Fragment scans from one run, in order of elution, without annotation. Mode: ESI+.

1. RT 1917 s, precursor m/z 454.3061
mass/charge | intensity (%)
97.1013 | 3
109.1017 | 11
111.0810 | 3
124.0187 | 6
142.0262 | 4
155.0091 | 7
173.0210 | 4
216.0606 | 4
239.2305 | 3
240.2472 | 5
257.2458 | 9
282.2791 | 19
283.2853 | 7
284.2836 | 3
313.1934 | 3
313.2741 | 100
314.1194 | 3
314.2764 | 34

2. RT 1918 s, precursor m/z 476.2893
mass/charge | intensity (%)
109.0985 | 9
120.9659 | 17
121.0993 | 13
122.0260 | 10
125.0961 | 10
135.1161 | 10
137.1309 | 12
180.0233 | 7
195.0035 | 19
313.2723 | 100
314.2780 | 20
337.2790 | 15
338.2738 | 10
339.2867 | 41
353.2628 | 19
415.2233 | 17
433.2347 | 91
434.2363 | 25

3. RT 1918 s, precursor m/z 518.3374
mass/charge | intensity (%)
104.1069 | 60
105.1108 | 13
106.1111 | 5
124.9961 | 5
134.0658 | 5
146.9815 | 25
177.1116 | 6
184.0710 | 20
313.2740 | 30
314.2837 | 8
336.2691 | 7
350.1353 | 7
353.1551 | 6
415.2068 | 6
459.2487 | 100
460.2519 | 36
461.2556 | 11
518.3312 | 9

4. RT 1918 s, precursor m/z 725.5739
mass/charge | intensity (%)
133.1025 | 9
149.1312 | 10
151.1449 | 12
158.1061 | 8
203.1781 | 24
213.1629 | 12
279.2691 | 16
346.0514 | 8
361.2729 | 100
362.2717 | 27
363.2839 | 16
364.2591 | 32
439.2931 | 9
518.3214 | 8
542.4957 | 30
583.5256 | 8
666.4787 | 30
667.4952 | 9

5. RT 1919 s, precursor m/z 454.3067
mass/charge | intensity (%)
89.0606 | 2
95.0860 | 4
109.1005 | 2
124.0155 | 4
128.0507 | 3
155.0098 | 13
173.0198 | 3
187.0201 | 2
239.2411 | 5
257.2501 | 4
268.2994 | 2
282.2790 | 17
283.2797 | 4
313.2735 | 100
314.2790 | 22
315.2830 | 3

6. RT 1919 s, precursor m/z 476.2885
mass/charge | intensity (%)
52.8928 | 5
109.0979 | 7
120.9658 | 19
145.9964 | 10
164.0056 | 7
176.9902 | 12
195.0021 | 45
313.2738 | 49
314.2748 | 12
337.2691 | 10
339.2907 | 16
353.2636 | 10
415.2217 | 23
416.2261 | 5
433.1795 | 6
433.2326 | 100
434.2335 | 35
435.2260 | 5

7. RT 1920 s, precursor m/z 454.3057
mass/charge | intensity (%)
98.9852 | 2
109.1001 | 2
123.1162 | 3
142.0246 | 3
155.0100 | 7
173.0197 | 4
216.0619 | 4
221.2206 | 2
239.2381 | 4
257.2456 | 3
282.2799 | 18
283.2777 | 3
313.2733 | 100
314.2767 | 22
315.2815 | 4

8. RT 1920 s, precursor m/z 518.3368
mass/charge | intensity (%)
104.1075 | 86
124.9982 | 4
146.9810 | 60
174.8986 | 5
184.0733 | 12
195.1044 | 5
246.9807 | 5
254.2794 | 4
313.2715 | 28
317.1851 | 4
335.2487 | 4
415.2229 | 8
435.3322 | 5
457.2545 | 6
459.2472 | 100
459.3656 | 4
460.2510 | 36
461.2560 | 10

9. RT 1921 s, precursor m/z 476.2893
mass/charge | intensity (%)
109.1024 | 9
120.9668 | 13
121.0992 | 7
122.0264 | 5
145.9955 | 11
153.9957 | 5
176.9911 | 14
195.0027 | 47
247.2630 | 5
313.2753 | 57
314.2760 | 18
337.2764 | 7
339.2899 | 36
353.2642 | 11
415.2202 | 23
433.2317 | 100
434.2388 | 29
435.2419 | 9

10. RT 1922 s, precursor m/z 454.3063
mass/charge | intensity (%)
98.9860 | 4
109.0991 | 2
133.0850 | 3
139.9976 | 2
155.0125 | 6
173.0206 | 4
198.0535 | 4
221.2237 | 3
237.2582 | 3
257.2436 | 6
275.2970 | 3
282.2793 | 23
283.2826 | 5
298.3154 | 2
312.2825 | 2
313.2726 | 100
314.2768 | 32
315.2828 | 3

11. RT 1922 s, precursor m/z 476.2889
mass/charge | intensity (%)
120.9652 | 21
145.9980 | 18
164.0125 | 7
176.9933 | 9
195.0030 | 29
239.2376 | 6
313.2723 | 75
314.2729 | 16
315.2763 | 6
337.2711 | 14
338.2810 | 7
339.2886 | 17
353.2635 | 9
415.2229 | 16
416.2339 | 6
433.2318 | 100
434.2340 | 20
435.2403 | 9

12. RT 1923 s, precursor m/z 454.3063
mass/charge | intensity (%)
95.0841 | 6
97.0993 | 4
109.1004 | 4
123.1124 | 3
124.0144 | 3
139.1497 | 3
155.0097 | 10
165.1600 | 5
173.0190 | 5
184.8811 | 4
185.1502 | 4
257.2512 | 4
258.2458 | 5
282.2797 | 15
313.2730 | 100
314.2780 | 36
315.2767 | 5
316.2811 | 5

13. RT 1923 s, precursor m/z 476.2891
mass/charge | intensity (%)
120.9678 | 13
121.0992 | 7
145.9970 | 8
149.1326 | 6
176.9929 | 7
195.0023 | 26
241.0245 | 5
313.2737 | 88
314.2738 | 16
335.2549 | 10
339.2896 | 25
353.2628 | 13
415.2237 | 26
416.2285 | 12
432.4666 | 5
433.2322 | 100
434.2371 | 18
435.2484 | 6

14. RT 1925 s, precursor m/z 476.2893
mass/charge | intensity (%)
95.0835 | 6
120.9663 | 12
135.1166 | 5
145.9992 | 10
164.0088 | 14
195.0039 | 22
239.2345 | 5
267.7363 | 4
313.2740 | 59
314.2764 | 12
337.2740 | 15
339.2897 | 15
353.2670 | 9
415.2213 | 24
416.2235 | 10
433.2339 | 100
434.2361 | 18
435.2465 | 6

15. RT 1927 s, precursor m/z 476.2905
mass/charge | intensity (%)
109.1043 | 7
120.9674 | 21
133.0875 | 6
135.1197 | 6
145.9986 | 14
184.0745 | 6
195.0026 | 26
257.2499 | 6
313.2736 | 68
314.2781 | 13
335.2571 | 7
337.2726 | 19
338.2806 | 7
339.2899 | 19
353.2660 | 13
415.2178 | 21
433.2317 | 100
434.2399 | 23

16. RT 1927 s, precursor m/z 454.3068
mass/charge | intensity (%)
98.9848 | 4
103.0774 | 3
123.1159 | 4
137.1346 | 3
139.1482 | 2
148.9432 | 2
155.0112 | 4
173.0211 | 10
198.0490 | 4
216.0670 | 5
239.2316 | 4
257.2510 | 4
258.2448 | 2
258.9098 | 2
282.2805 | 16
283.2806 | 3
313.2742 | 100
314.2756 | 19

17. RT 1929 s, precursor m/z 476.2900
mass/charge | intensity (%)
95.0887 | 5
109.1040 | 6
120.9654 | 14
145.9975 | 9
164.0036 | 7
176.9944 | 11
195.0025 | 21
239.2317 | 8
265.2584 | 6
313.2732 | 52
314.2786 | 10
337.2737 | 13
339.2917 | 24
353.2657 | 9
415.2190 | 12
433.2320 | 100
434.2350 | 22
435.2346 | 8

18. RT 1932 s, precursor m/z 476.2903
mass/charge | intensity (%)
109.0993 | 5
120.9659 | 14
121.1015 | 5
122.0272 | 6
145.9972 | 14
164.0092 | 6
165.1652 | 6
195.0023 | 19
257.2524 | 5
313.2732 | 67
314.2783 | 20
335.2553 | 8
337.2783 | 8
339.2896 | 30
353.2627 | 11
415.2223 | 21
433.2327 | 100
434.2342 | 21

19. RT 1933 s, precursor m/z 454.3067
mass/charge | intensity (%)
95.0851 | 2
98.9862 | 3
155.0117 | 4
173.0213 | 6
198.0500 | 2
239.2392 | 5
282.2781 | 12
283.2831 | 5
284.2869 | 2
313.2739 | 100
314.2779 | 20
315.2847 | 3

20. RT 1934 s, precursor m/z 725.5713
mass/charge | intensity (%)
135.1166 | 9
159.1151 | 8
184.0749 | 12
185.0731 | 9
203.1756 | 9
239.2439 | 9
269.2277 | 14
361.2733 | 100
362.2755 | 22
363.2764 | 10
364.2579 | 25
365.2560 | 14
460.2507 | 8
518.3184 | 20
542.4869 | 11
666.4868 | 38
667.4888 | 22
725.5662 | 18

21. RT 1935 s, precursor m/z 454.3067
mass/charge | intensity (%)
98.9850 | 3
109.1016 | 5
111.1144 | 2
124.0167 | 2
155.0098 | 5
173.0218 | 5
239.2374 | 6
240.2422 | 2
257.2484 | 2
282.2774 | 14
283.2831 | 3
313.2730 | 100
314.2773 | 21
315.2848 | 4

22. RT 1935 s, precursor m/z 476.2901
mass/charge | intensity (%)
111.0830 | 4
120.9668 | 18
122.0267 | 3
123.1167 | 3
145.9914 | 5
149.1335 | 4
164.0087 | 7
176.9936 | 6
195.0037 | 21
265.2503 | 8
313.2735 | 64
314.2771 | 17
339.2889 | 22
353.2682 | 5
354.2702 | 6
415.2206 | 15
433.2322 | 100
434.2365 | 30

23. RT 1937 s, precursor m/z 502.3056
mass/charge | intensity (%)
104.1068 | 25
107.0871 | 15
119.0851 | 26
120.9661 | 76
145.0984 | 16
145.9995 | 21
164.0087 | 63
184.0717 | 21
203.1802 | 14
271.9807 | 22
339.2889 | 100
340.2932 | 34
361.2657 | 19
363.2873 | 35
437.1933 | 19
459.2496 | 29
460.2509 | 12
499.2571 | 19

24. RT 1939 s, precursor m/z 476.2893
mass/charge | intensity (%)
120.9663 | 11
135.1165 | 4
149.1292 | 6
153.1261 | 4
164.0094 | 4
176.9941 | 7
195.0038 | 22
247.2444 | 4
313.2723 | 55
314.2773 | 19
335.2633 | 4
339.2878 | 22
353.2647 | 12
415.2226 | 15
416.2280 | 5
433.2313 | 100
434.2394 | 23
435.2375 | 9

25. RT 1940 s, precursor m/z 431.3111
mass/charge | intensity (%)
107.0901 | 60
119.0858 | 100
120.1015 | 44
129.0989 | 70
133.1010 | 63
146.9830 | 47
152.0798 | 63
158.9633 | 60
165.0918 | 98
184.0709 | 88
241.0676 | 44
282.0140 | 58
294.0999 | 65
311.2715 | 47
313.2705 | 67
321.1411 | 93
353.2519 | 49
361.0253 | 58

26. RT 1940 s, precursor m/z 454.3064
mass/charge | intensity (%)
98.9819 | 6
110.1078 | 3
123.1129 | 3
137.1308 | 4
142.0291 | 3
155.0115 | 3
173.0209 | 3
216.0574 | 5
237.2154 | 2
282.2793 | 19
283.2797 | 3
313.2734 | 100
314.2773 | 23
315.2765 | 3

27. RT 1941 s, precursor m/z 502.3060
mass/charge | intensity (%)
91.0567 | 17
95.0835 | 14
105.0700 | 13
106.0701 | 10
120.9668 | 100
135.1159 | 13
149.1307 | 14
164.0099 | 53
184.0760 | 16
185.0768 | 10
194.9980 | 13
203.1876 | 10
264.2743 | 10
337.2706 | 19
339.2884 | 100
340.2921 | 49
361.2763 | 20
459.2497 | 24

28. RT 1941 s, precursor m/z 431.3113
mass/charge | intensity (%)
95.0842 | 55
103.0533 | 55
107.0922 | 48
115.0770 | 55
119.0849 | 64
121.0971 | 50
146.9829 | 89
155.0783 | 45
158.9670 | 100
165.0914 | 86
173.1101 | 48
195.1211 | 59
205.1258 | 59
221.0534 | 45
254.2795 | 45
310.1432 | 52
321.1485 | 52
394.8472 | 61

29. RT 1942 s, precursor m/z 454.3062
mass/charge | intensity (%)
93.9728 | 3
95.0850 | 7
111.0726 | 3
155.0091 | 12
176.1050 | 4
180.0462 | 4
198.0480 | 5
216.0627 | 5
239.2369 | 9
239.2654 | 6
257.2430 | 6
282.2802 | 19
286.9501 | 3
298.0718 | 3
313.2729 | 100
314.2754 | 24
314.7681 | 4
315.2814 | 13

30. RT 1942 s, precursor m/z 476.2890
mass/charge | intensity (%)
109.1032 | 7
120.9652 | 10
121.1016 | 10
122.0291 | 9
125.0974 | 14
145.9979 | 13
151.9801 | 8
176.9913 | 15
195.0038 | 19
205.1969 | 7
241.0293 | 10
265.2504 | 10
313.2734 | 35
314.2744 | 12
339.2892 | 69
415.2188 | 15
433.2316 | 100
434.2355 | 16

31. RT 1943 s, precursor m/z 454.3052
mass/charge | intensity (%)
95.0869 | 6
98.9827 | 13
119.0861 | 6
142.0267 | 7
151.1447 | 6
153.0179 | 6
165.1319 | 8
180.9152 | 6
193.0769 | 6
215.1936 | 6
237.2184 | 7
239.2356 | 8
282.2839 | 20
284.2889 | 6
313.2723 | 100
314.2781 | 19
316.1839 | 7
337.1078 | 6

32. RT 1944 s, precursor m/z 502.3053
mass/charge | intensity (%)
104.1063 | 8
107.0851 | 12
119.0852 | 8
120.9663 | 40
121.1036 | 9
123.1160 | 8
145.9980 | 11
147.1146 | 8
164.0081 | 46
186.0780 | 9
195.0002 | 11
339.2893 | 100
340.2930 | 22
361.2725 | 12
362.2689 | 12
363.2881 | 14
437.1876 | 12
459.2466 | 25

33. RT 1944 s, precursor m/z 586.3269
mass/charge | intensity (%)
81.0413 | 7
104.1066 | 98
105.1067 | 7
146.9845 | 17
165.1293 | 8
184.0707 | 6
320.2268 | 7
358.2789 | 8
398.2693 | 7
415.2967 | 12
437.2024 | 7
459.2470 | 100
460.2496 | 33
461.2519 | 8
462.2567 | 7
481.3061 | 7
518.3211 | 80
519.3177 | 19

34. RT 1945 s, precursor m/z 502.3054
mass/charge | intensity (%)
119.0861 | 11
120.9648 | 98
145.9966 | 11
158.9629 | 11
164.0077 | 83
184.0719 | 13
186.0791 | 14
195.0065 | 11
226.9545 | 17
321.1389 | 9
339.2889 | 100
340.2886 | 35
361.2692 | 16
362.2753 | 13
363.2900 | 12
437.1980 | 9
459.2479 | 27
460.2493 | 11

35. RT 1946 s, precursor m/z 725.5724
mass/charge | intensity (%)
104.1060 | 21
119.0820 | 20
184.0735 | 30
201.1656 | 14
203.1794 | 38
204.1856 | 18
266.2892 | 17
269.2254 | 14
279.2653 | 20
361.2738 | 100
362.2725 | 22
364.2612 | 18
518.3239 | 38
519.3197 | 19
542.4872 | 24
543.4959 | 15
666.4829 | 54
667.4812 | 20

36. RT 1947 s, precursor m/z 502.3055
mass/charge | intensity (%)
93.0672 | 20
111.1159 | 9
120.9666 | 56
133.1018 | 11
135.1156 | 8
145.9975 | 9
164.0081 | 74
186.0762 | 10
195.0042 | 8
265.2569 | 8
339.2891 | 100
340.2922 | 20
361.2660 | 25
363.2859 | 11
437.1968 | 10
443.2701 | 8
459.2485 | 29
460.2541 | 10

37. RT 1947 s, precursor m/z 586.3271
mass/charge | intensity (%)
104.0750 | 6
104.1069 | 52
105.1097 | 7
123.0564 | 7
130.0517 | 8
168.9604 | 6
209.1098 | 6
221.1429 | 6
226.9456 | 9
313.2722 | 14
316.1909 | 6
340.2690 | 6
398.2657 | 11
437.1986 | 6
459.2470 | 100
460.2475 | 36
518.3212 | 44
519.3224 | 11

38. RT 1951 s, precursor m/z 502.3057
mass/charge | intensity (%)
107.0854 | 7
120.9658 | 74
121.1019 | 7
145.9980 | 8
164.0081 | 56
182.0134 | 6
195.0031 | 11
247.2435 | 8
264.2663 | 9
337.2795 | 11
339.2899 | 100
340.2931 | 22
361.2734 | 15
363.2877 | 7
437.1883 | 7
457.2266 | 6
459.2480 | 31
460.2560 | 9

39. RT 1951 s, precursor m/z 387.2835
mass/charge | intensity (%)
177.1116 | 95
218.9489 | 100
284.3059 | 86
316.1912 | 95
318.3442 | 86
362.7767 | 91
365.1396 | 91

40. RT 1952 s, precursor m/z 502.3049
mass/charge | intensity (%)
109.1008 | 8
111.1166 | 6
120.9667 | 52
139.1105 | 5
149.1327 | 6
158.9620 | 7
164.0081 | 30
182.0188 | 5
195.0003 | 7
266.2579 | 5
339.2897 | 100
340.2927 | 20
361.2724 | 16
362.2851 | 5
437.1906 | 5
441.2307 | 6
459.2473 | 30
460.2460 | 8

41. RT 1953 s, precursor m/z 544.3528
mass/charge | intensity (%)
109.1014 | 7
111.1187 | 4
136.1154 | 4
146.9815 | 100
147.0303 | 4
147.9846 | 11
163.1504 | 4
184.0702 | 13
185.0786 | 4
226.9488 | 4
327.1783 | 4
339.2892 | 47
340.2916 | 16
361.2711 | 13
362.2756 | 7
485.2620 | 35
486.2688 | 11
523.8797 | 4

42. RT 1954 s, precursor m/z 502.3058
mass/charge | intensity (%)
95.0844 | 6
109.0993 | 5
120.9669 | 50
121.1027 | 7
129.0577 | 6
135.1169 | 7
145.9984 | 10
149.1335 | 6
150.1322 | 6
153.1281 | 6
164.0079 | 40
171.1160 | 5
195.0013 | 6
265.2587 | 6
339.2897 | 100
340.2945 | 22
361.2726 | 9
459.2487 | 28

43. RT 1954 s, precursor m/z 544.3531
mass/charge | intensity (%)
107.0840 | 4
146.9507 | 4
146.9823 | 100
147.9862 | 4
153.1261 | 3
164.9327 | 4
165.0885 | 4
184.0744 | 4
227.2154 | 4
247.2451 | 4
265.2568 | 4
339.2905 | 46
340.2879 | 8
341.2914 | 6
361.2750 | 4
363.0493 | 4
485.2640 | 32
486.2646 | 9

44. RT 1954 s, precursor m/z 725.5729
mass/charge | intensity (%)
95.0842 | 15
129.0560 | 19
146.9861 | 13
184.0736 | 54
189.1632 | 13
203.1818 | 33
269.2251 | 20
279.2682 | 16
361.2744 | 100
362.2747 | 44
363.2826 | 25
364.2600 | 47
365.2650 | 15
524.2650 | 19
542.4921 | 40
543.4915 | 14
666.4803 | 37
667.4838 | 22

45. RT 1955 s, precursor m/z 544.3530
mass/charge | intensity (%)
109.1001 | 5
121.1015 | 9
135.0020 | 5
135.1201 | 5
145.1008 | 6
146.9821 | 100
147.9859 | 8
164.9915 | 8
184.0733 | 13
185.9892 | 9
206.0707 | 5
339.2906 | 55
340.2906 | 21
361.2726 | 10
485.2645 | 51
486.2617 | 9
487.2714 | 6
503.0628 | 5

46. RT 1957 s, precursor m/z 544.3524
mass/charge | intensity (%)
104.1076 | 7
121.0971 | 5
146.9820 | 100
151.1521 | 4
158.9671 | 8
178.1582 | 4
184.0715 | 12
206.0552 | 4
218.1993 | 5
264.2863 | 4
339.2890 | 56
340.2943 | 8
345.1826 | 4
361.2716 | 8
403.2228 | 4
485.2648 | 34
486.2651 | 14
487.3002 | 6

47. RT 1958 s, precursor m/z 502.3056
mass/charge | intensity (%)
97.0998 | 4
109.1000 | 4
120.9663 | 65
121.1000 | 7
123.1165 | 5
135.1174 | 4
145.9968 | 7
164.0073 | 44
176.9944 | 5
195.0028 | 8
265.2500 | 5
339.2885 | 100
340.2926 | 26
361.2707 | 7
363.2871 | 5
437.1988 | 4
459.2480 | 27
460.2541 | 9

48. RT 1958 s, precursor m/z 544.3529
mass/charge | intensity (%)
104.1080 | 7
146.9813 | 100
164.9921 | 6
165.1600 | 5
179.1786 | 4
184.0724 | 6
206.0507 | 5
275.1684 | 4
301.1516 | 4
339.2884 | 48
340.2915 | 9
361.2670 | 5
394.4088 | 3
459.2592 | 6
485.2634 | 29
486.2658 | 6
487.2816 | 5
524.0386 | 4

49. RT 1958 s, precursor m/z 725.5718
mass/charge | intensity (%)
131.0853 | 16
146.9811 | 15
147.1174 | 15
159.1140 | 21
184.0738 | 63
203.1782 | 18
266.2829 | 20
279.2629 | 19
359.2502 | 16
361.2735 | 100
362.2746 | 38
363.2882 | 15
364.2593 | 36
365.2634 | 23
524.2682 | 48
542.4949 | 36
666.4866 | 32
667.4731 | 22

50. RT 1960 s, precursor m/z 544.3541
mass/charge | intensity (%)
104.1078 | 7
111.1186 | 5
146.9820 | 95
147.9860 | 14
148.9845 | 9
149.1319 | 6
164.9937 | 5
184.0711 | 6
218.1112 | 5
237.1052 | 5
240.1002 | 5
339.2892 | 100
340.2914 | 16
345.1826 | 6
485.2615 | 48
485.3097 | 7
486.2670 | 20
487.2749 | 7

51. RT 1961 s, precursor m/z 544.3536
mass/charge | intensity (%)
104.1046 | 11
137.1277 | 5
146.9818 | 100
184.0716 | 7
187.1451 | 5
189.9898 | 5
271.1497 | 5
339.2900 | 53
340.2909 | 25
341.2305 | 5
345.1857 | 8
347.1838 | 5
353.1584 | 5
361.2759 | 15
395.9856 | 6
443.2601 | 5
485.2626 | 41
486.2653 | 10

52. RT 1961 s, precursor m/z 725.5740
mass/charge | intensity (%)
109.1018 | 14
119.0841 | 15
133.1033 | 20
175.1484 | 13
184.0704 | 15
203.1776 | 33
269.2297 | 12
279.2625 | 16
361.2745 | 100
362.2768 | 53
364.2644 | 34
437.1812 | 14
524.2692 | 28
542.4858 | 36
543.4942 | 31
583.5005 | 13
666.4794 | 22
667.4722 | 20

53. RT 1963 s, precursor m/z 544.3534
mass/charge | intensity (%)
69.9251 | 4
95.0849 | 5
104.1053 | 7
146.9815 | 100
148.9869 | 6
158.9610 | 4
184.0756 | 9
195.1849 | 4
234.2696 | 5
327.1945 | 4
339.2883 | 59
340.2933 | 23
341.2928 | 5
361.2698 | 12
384.2098 | 4
485.2617 | 36
486.2672 | 13
487.2685 | 4

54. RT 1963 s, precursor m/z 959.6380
mass/charge | intensity (%)
216.0603 | 3
339.2891 | 100
340.2914 | 26
341.2914 | 3
462.3002 | 2
480.3076 | 55
481.3102 | 15
482.3107 | 4
524.2865 | 4
544.3425 | 5
545.3372 | 3

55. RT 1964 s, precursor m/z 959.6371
mass/charge | intensity (%)
226.9457 | 2
339.2893 | 100
340.2913 | 17
341.2979 | 6
462.2947 | 5
480.3081 | 40
481.3100 | 13
482.3209 | 4
544.3324 | 7
545.3431 | 3

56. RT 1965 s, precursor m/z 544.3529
mass/charge | intensity (%)
95.0862 | 4
104.1065 | 6
146.9816 | 100
147.9869 | 3
149.1340 | 2
164.9944 | 4
184.0741 | 4
205.0304 | 2
208.0017 | 2
339.2882 | 47
340.2928 | 12
341.2908 | 3
345.1799 | 4
361.2702 | 5
362.2836 | 4
485.2622 | 56
486.2659 | 16
487.2644 | 4

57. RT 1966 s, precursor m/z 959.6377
mass/charge | intensity (%)
199.0762 | 2
216.0696 | 2
226.9458 | 3
337.2731 | 4
339.2897 | 100
340.2929 | 18
341.2989 | 3
462.2991 | 3
480.3074 | 56
481.3087 | 12
482.3164 | 5
483.3411 | 3
485.2673 | 5
502.3004 | 3
522.3476 | 2
544.3361 | 11
545.3356 | 3
546.3450 | 2

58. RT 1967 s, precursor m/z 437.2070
mass/charge | intensity (%)
115.0754 | 19
121.0927 | 14
146.9814 | 93
221.0531 | 54
226.2525 | 53
229.0891 | 15
239.0746 | 16
244.2636 | 26
259.0932 | 17
266.2860 | 34
268.2961 | 17
280.0742 | 15
281.1033 | 15
284.3032 | 25
300.1622 | 15
303.1206 | 100
305.1183 | 14
321.1431 | 39

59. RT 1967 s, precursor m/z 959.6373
mass/charge | intensity (%)
136.1199 | 4
165.2009 | 4
216.0623 | 6
255.2314 | 6
339.2897 | 100
340.2934 | 42
341.2964 | 5
459.2420 | 4
462.2975 | 8
463.3034 | 4
480.3086 | 62
481.3166 | 22
482.3121 | 6
482.3477 | 8
542.1420 | 6
544.3367 | 58
545.3394 | 12
725.5445 | 5

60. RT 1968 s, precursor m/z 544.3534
mass/charge | intensity (%)
104.1070 | 8
135.1161 | 2
146.9818 | 100
147.9843 | 4
148.9818 | 2
164.9925 | 3
184.0748 | 5
240.1023 | 3
247.2424 | 4
265.2486 | 4
339.2900 | 52
340.2917 | 13
341.2988 | 2
361.2726 | 5
362.2748 | 3
485.2619 | 41
486.2636 | 14
487.2643 | 3

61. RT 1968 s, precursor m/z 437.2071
mass/charge | intensity (%)
98.9836 | 38
115.0749 | 88
141.0876 | 26
146.9797 | 75
172.1305 | 17
186.9112 | 17
209.1155 | 23
221.0500 | 91
229.0910 | 18
259.0985 | 18
266.2856 | 92
267.2843 | 23
303.1210 | 99
304.1324 | 30
321.1425 | 100
337.2209 | 23
380.3818 | 29
417.2716 | 18

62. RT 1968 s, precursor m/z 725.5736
mass/charge | intensity (%)
146.9834 | 17
184.0733 | 25
269.2236 | 11
279.2681 | 31
330.2748 | 11
331.2890 | 11
337.2760 | 13
361.2739 | 100
362.2762 | 29
364.2616 | 40
392.2873 | 13
437.1939 | 13
438.3004 | 14
484.2831 | 10
524.2723 | 37
542.4887 | 38
666.4810 | 48
667.4930 | 24

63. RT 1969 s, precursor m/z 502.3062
mass/charge | intensity (%)
120.9668 | 58
121.1012 | 7
135.1153 | 10
145.9966 | 8
164.0070 | 54
195.0035 | 10
247.2392 | 8
339.2878 | 100
340.2926 | 28
341.2941 | 12
361.2750 | 11
379.2852 | 7
441.2444 | 7
442.2428 | 7
445.2662 | 15
459.2491 | 76
460.2513 | 16
461.2601 | 9

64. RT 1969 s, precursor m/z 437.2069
mass/charge | intensity (%)
95.0880 | 18
112.9959 | 14
115.0741 | 46
116.0831 | 14
146.9820 | 48
155.0090 | 34
184.0898 | 14
221.0568 | 34
241.2149 | 15
260.0968 | 15
266.2864 | 86
267.2865 | 30
284.2913 | 35
303.1194 | 100
321.1436 | 79
322.1484 | 27
357.1450 | 18
364.2605 | 24

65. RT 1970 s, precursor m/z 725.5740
mass/charge | intensity (%)
117.0717 | 13
146.9826 | 12
161.1326 | 14
175.1471 | 13
184.0728 | 15
203.1766 | 12
237.2154 | 11
279.2677 | 16
361.2739 | 100
362.2723 | 36
363.2830 | 10
364.2642 | 27
524.2633 | 19
525.2851 | 11
542.4888 | 29
543.4952 | 12
666.4796 | 39
667.4954 | 21

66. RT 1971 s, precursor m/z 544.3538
mass/charge | intensity (%)
95.0849 | 2
104.1075 | 6
123.1191 | 3
135.1168 | 3
146.9820 | 100
164.9932 | 3
206.0486 | 2
240.0981 | 3
247.2370 | 2
265.2576 | 2
339.2895 | 49
340.2945 | 12
341.2927 | 4
361.2717 | 5
362.2737 | 5
485.2635 | 43
486.2648 | 13
487.2638 | 6

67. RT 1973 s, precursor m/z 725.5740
mass/charge | intensity (%)
105.0712 | 14
109.0993 | 12
146.9813 | 11
161.1351 | 11
203.1778 | 32
269.2273 | 13
279.2685 | 23
287.2363 | 18
337.2700 | 12
361.2740 | 100
362.2781 | 38
363.2848 | 19
364.2608 | 31
365.2603 | 17
542.4846 | 24
666.4884 | 49
667.4894 | 17
668.4973 | 12

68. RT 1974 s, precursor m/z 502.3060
mass/charge | intensity (%)
104.1049 | 11
109.1002 | 11
120.9670 | 72
122.9704 | 9
123.1152 | 8
145.9973 | 9
164.0089 | 31
195.0032 | 34
196.0086 | 8
339.2892 | 70
340.2933 | 21
361.2713 | 10
363.2941 | 9
379.2794 | 9
441.2369 | 16
445.2694 | 32
459.2480 | 100
460.2517 | 37

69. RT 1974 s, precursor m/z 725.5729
mass/charge | intensity (%)
109.0978 | 14
119.0850 | 19
146.9833 | 20
149.1323 | 14
163.1495 | 14
203.1793 | 14
205.1939 | 13
269.2263 | 23
279.2633 | 13
361.2741 | 100
362.2757 | 24
363.2816 | 14
364.2630 | 16
524.2718 | 13
542.4932 | 39
583.5084 | 16
666.4812 | 52
667.4938 | 23

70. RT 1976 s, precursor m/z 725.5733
mass/charge | intensity (%)
129.0557 | 15
146.9832 | 10
177.1592 | 11
184.0721 | 14
203.1799 | 17
226.9526 | 12
261.2560 | 10
279.2735 | 15
280.2755 | 12
281.2767 | 11
361.2737 | 100
362.2781 | 64
364.2618 | 24
524.2767 | 12
542.4877 | 38
543.4911 | 13
666.4803 | 68
667.4833 | 20

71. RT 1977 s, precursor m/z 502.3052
mass/charge | intensity (%)
104.1072 | 27
120.9655 | 44
133.1014 | 7
135.1175 | 7
145.9980 | 11
164.0072 | 15
195.0022 | 27
339.2886 | 57
340.2914 | 22
361.2690 | 11
363.2932 | 7
379.2843 | 9
441.2376 | 29
445.2679 | 43
446.2750 | 11
459.2476 | 100
460.2502 | 25
461.2593 | 8

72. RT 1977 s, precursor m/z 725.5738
mass/charge | intensity (%)
119.0879 | 15
129.0531 | 16
184.0740 | 16
201.1658 | 15
203.1814 | 24
226.9517 | 13
279.2629 | 19
361.2735 | 100
362.2770 | 24
363.2884 | 16
364.2640 | 45
365.2662 | 23
438.3033 | 13
525.2637 | 15
542.4988 | 23
543.4958 | 20
666.4861 | 48
667.4945 | 24

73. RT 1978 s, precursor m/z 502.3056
mass/charge | intensity (%)
104.1069 | 25
120.9663 | 30
145.9977 | 12
146.9812 | 11
164.0077 | 23
176.9918 | 11
195.0015 | 20
339.2895 | 69
340.2915 | 13
361.2715 | 11
379.2806 | 11
441.2422 | 22
442.2359 | 9
443.2448 | 9
445.2694 | 63
446.2701 | 14
459.2478 | 100
460.2530 | 32

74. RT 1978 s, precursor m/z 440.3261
mass/charge | intensity (%)
65.0266 | 10
89.0999 | 10
98.9839 | 32
155.0096 | 20
226.2516 | 49
227.2537 | 18
241.2162 | 46
242.2195 | 18
244.2618 | 35
245.2604 | 15
266.2835 | 100
266.3231 | 10
267.2874 | 52
284.2915 | 26
364.2585 | 13
365.2634 | 14
380.3925 | 11
437.1978 | 11

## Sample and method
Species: Homo sapiens
Mass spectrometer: maXis
Sample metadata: clinical group: cystic fibrosis; method: maXis instrument, HPLC; material: sputum
Title: CF sputum HPLC CF v non-CF maxis
